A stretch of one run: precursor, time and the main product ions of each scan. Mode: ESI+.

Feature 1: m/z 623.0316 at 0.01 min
strong [25-100%]: 623.0318 540.0052 477.9895
weak [0-25%]: 558.0167 475.9924 393.9715 415.9748 455.9879 541.0128 413.9781

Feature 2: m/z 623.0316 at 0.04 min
strong [25-100%]: 623.0327 540.0056
weak [0-25%]: 477.9890 558.0168 393.9705 541.0109 455.9910 475.9917 413.9799 415.9754

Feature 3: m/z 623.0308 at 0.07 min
strong [25-100%]: 623.0319 540.0067 477.9914 558.0176
weak [0-25%]: 393.9705 455.9868 475.9900 413.9763 331.9564 351.9609

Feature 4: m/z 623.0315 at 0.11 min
strong [25-100%]: 623.0334 540.0056 477.9894 558.0163
weak [0-25%]: 475.9933 455.9841 393.9711 413.9757 415.9737 541.0078

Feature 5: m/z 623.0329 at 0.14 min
strong [25-100%]: 623.0322 540.0074 558.0163 477.9903
weak [0-25%]: 475.9936 393.9734 413.9779 455.9886 415.9727 331.9547

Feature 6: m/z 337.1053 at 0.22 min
strong [25-100%]: 184.1705
weak [0-25%]: 128.1082 185.1744 187.0381 136.0647 123.1179 257.0482 189.0130 335.1552 153.0570

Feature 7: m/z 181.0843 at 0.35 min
strong [25-100%]: 149.0473 167.0570 124.0522 142.0605 123.0755 163.0622
weak [0-25%]: 97.9696 101.0040 168.0636 134.9564

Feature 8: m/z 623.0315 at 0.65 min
strong [25-100%]: 623.0314 540.0064 558.0159 477.9907
weak [0-25%]: 393.9710 455.9883 415.9749 475.9943 541.0081 413.9776

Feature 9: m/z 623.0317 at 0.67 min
strong [25-100%]: 623.0323 540.0071 477.9892 558.0190
weak [0-25%]: 393.9705 475.9966 455.9868 413.9783 415.9731 541.0074

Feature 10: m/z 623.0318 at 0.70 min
strong [25-100%]: 623.0319 540.0052 477.9900 558.0185
weak [0-25%]: 455.9869 475.9952 393.9704 331.9542 415.9716 413.9783

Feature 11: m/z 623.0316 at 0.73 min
strong [25-100%]: 623.0317 540.0043 477.9883 558.0181
weak [0-25%]: 475.9958 455.9886 393.9699 415.9773 413.9760 331.9529

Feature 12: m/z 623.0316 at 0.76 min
strong [25-100%]: 623.0327 540.0073 477.9914 558.0168
weak [0-25%]: 455.9893 475.9948 393.9703 331.9546 413.9768 541.0103

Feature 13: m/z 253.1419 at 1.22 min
strong [25-100%]: 165.0666 131.0731
weak [0-25%]: 130.0658 177.0654 160.0664 148.0641 137.0981 119.0863 132.0591 123.0815

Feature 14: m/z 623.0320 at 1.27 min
strong [25-100%]: 623.0326 540.0062 477.9883 558.0164
weak [0-25%]: 475.9930 393.9711 413.9795 541.0088 455.9866 331.9544

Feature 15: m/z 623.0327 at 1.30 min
strong [25-100%]: 623.0324 540.0065 477.9906 558.0151
weak [0-25%]: 455.9878 393.9719 475.9944 415.9702 413.9758 331.9539

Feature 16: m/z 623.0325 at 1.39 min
strong [25-100%]: 623.0327 540.0067 558.0145 477.9907
weak [0-25%]: 475.9938 393.9741 455.9877 413.9790 541.0084 351.9625

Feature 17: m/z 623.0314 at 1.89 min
strong [25-100%]: 623.0327 540.0061 477.9908 558.0175
weak [0-25%]: 393.9690 475.9930 455.9884 413.9773 331.9530 415.9722

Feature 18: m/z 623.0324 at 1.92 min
strong [25-100%]: 623.0320 540.0052 477.9909 558.0150
weak [0-25%]: 475.9930 393.9698 455.9855 541.0128 331.9538 413.9780

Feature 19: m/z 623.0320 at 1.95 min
strong [25-100%]: 623.0329 540.0073 558.0193
weak [0-25%]: 477.9872 393.9698 475.9959 455.9876 415.9716 413.9785 331.9551

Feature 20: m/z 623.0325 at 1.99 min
strong [25-100%]: 623.0308 540.0050 477.9893 558.0182
weak [0-25%]: 393.9696 475.9958 455.9857 413.9766 541.0114 415.9724

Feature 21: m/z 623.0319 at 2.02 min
strong [25-100%]: 623.0308 540.0059
weak [0-25%]: 477.9911 558.0148 475.9934 455.9873 393.9708 415.9720 413.9805 331.9544

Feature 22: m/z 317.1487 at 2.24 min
strong [25-100%]: 102.0922 123.1181 181.0963
weak [0-25%]: 149.0595 128.1082 81.0711 115.0393 103.0954 123.0814 105.0358

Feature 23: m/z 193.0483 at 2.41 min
strong [25-100%]: 150.0914 134.0608 108.0813 149.0853 107.0744
weak [0-25%]: 106.0659 174.0896 173.0729 181.0751 151.0888

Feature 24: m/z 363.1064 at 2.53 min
strong [25-100%]: 193.0478
weak [0-25%]: 193.0848 361.1749 194.0505 125.0616 299.1360 195.0986 153.0549 300.1427 149.0235

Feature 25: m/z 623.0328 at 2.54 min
strong [25-100%]: 623.0329 540.0063 558.0184
weak [0-25%]: 477.9894 541.0060 393.9711 475.9942 455.9878 415.9710 331.9543

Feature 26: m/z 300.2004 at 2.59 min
strong [25-100%]: 202.1081 216.1237 143.0954 159.0674 123.1178 102.0923 145.0494 208.1160
weak [0-25%]: 115.0381 217.1283

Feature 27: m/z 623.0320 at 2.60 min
strong [25-100%]: 623.0325 540.0080 477.9907 558.0171
weak [0-25%]: 181.0957 475.9947 393.9714 455.9887 413.9759 541.0075

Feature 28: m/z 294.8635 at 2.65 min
strong [25-100%]: 202.1083 143.0953 145.0510 216.1253 123.1182 151.0397
weak [0-25%]: 191.0711 245.1508 227.1404 159.0661

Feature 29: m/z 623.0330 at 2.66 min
strong [25-100%]: 623.0336 540.0054 477.9893
weak [0-25%]: 558.0176 475.9953 393.9720 455.9876 415.9729 351.9617 413.9785

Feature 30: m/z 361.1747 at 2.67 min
strong [25-100%]: 361.1754 299.1391
weak [0-25%]: 193.0847 164.0688 181.0936 300.1413 163.0757 227.0796 229.0332 299.0662

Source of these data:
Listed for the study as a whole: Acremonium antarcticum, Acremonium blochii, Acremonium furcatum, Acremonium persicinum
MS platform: impact HD
Preparation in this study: Fungi grown on Cheerios-based medium, extracted, analysed by LC-MS/MS on a Bruker impact HD QTOF.
Method: LC-MS/MS, Bruker impact HD
Medium: Cheerios-based medium
Title: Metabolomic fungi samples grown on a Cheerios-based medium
